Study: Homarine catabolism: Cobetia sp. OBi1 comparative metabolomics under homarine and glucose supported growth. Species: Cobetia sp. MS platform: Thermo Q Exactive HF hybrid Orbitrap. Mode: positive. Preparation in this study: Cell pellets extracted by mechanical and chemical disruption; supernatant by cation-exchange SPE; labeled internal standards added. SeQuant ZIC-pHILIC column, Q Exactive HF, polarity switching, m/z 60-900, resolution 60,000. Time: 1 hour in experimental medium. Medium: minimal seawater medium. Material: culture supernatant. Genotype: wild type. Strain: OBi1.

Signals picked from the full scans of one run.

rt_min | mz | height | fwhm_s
7.38 | 708.512 | 3.6e4 | 18
7.38 | 128.082 | 3.5e4 | 50
7.38 | 150.113 | 3.5e4 | 17
7.39 | 279.160 | 4.8e4 | 28
7.39 | 420.332 | 4.2e4 | 27
7.39 | 232.044 | 3.8e4 | 15
7.39 | 66.035 | 3.7e4 | 31
7.39 | 436.343 | 3.1e4 | 16
7.39 | 357.099 | 3.1e4 | 21
7.39 | 332.186 | 2.9e4 | 34
7.39 | 199.038 | 2.9e4 | 9
7.39 | 124.460 | 2.2e4 | 9
7.41 | 126.105 | 1.0e5 | 14
7.41 | 432.239 | 4.2e4 | 14
7.41 | 88.051 | 4.0e4 | 9
7.41 | 473.265 | 3.6e4 | 64
7.41 | 84.058 | 3.5e4 | 13
7.41 | 234.186 | 3.3e4 | 48
7.41 | 371.327 | 3.1e4 | 16
7.42 | 105.045 | 8.0e4 | 56
7.42 | 62.073 | 4.9e4 | 15
7.42 | 170.118 | 3.0e4 | 27
7.42 | 135.077 | 2.8e4 | 11
7.42 | 206.045 | 2.7e4 | 13
7.42 | 680.481 | 2.5e4 | 27
7.42 | 62.983 | 2.3e4 | 6
7.44 | 123.103 | 2.1e5 | 17
7.44 | 277.199 | 1.3e5 | 271
7.44 | 136.022 | 6.0e4 | 26
7.44 | 137.071 | 3.3e4 | 17
7.44 | 109.102 | 2.9e4 | 7
7.44 | 123.743 | 2.6e4 | 13
7.44 | 151.087 | 2.3e4 | 30
7.45 | 468.148 | 7.2e4 | 15
7.45 | 207.040 | 5.4e4 | 16
7.45 | 77.039 | 2.7e4 | 6
7.45 | 451.198 | 2.6e4 | 5
7.45 | 121.029 | 2.6e4 | 69
7.47 | 157.061 | 2.0e5 | 13
7.47 | 60.058 | 1.0e5 | 12
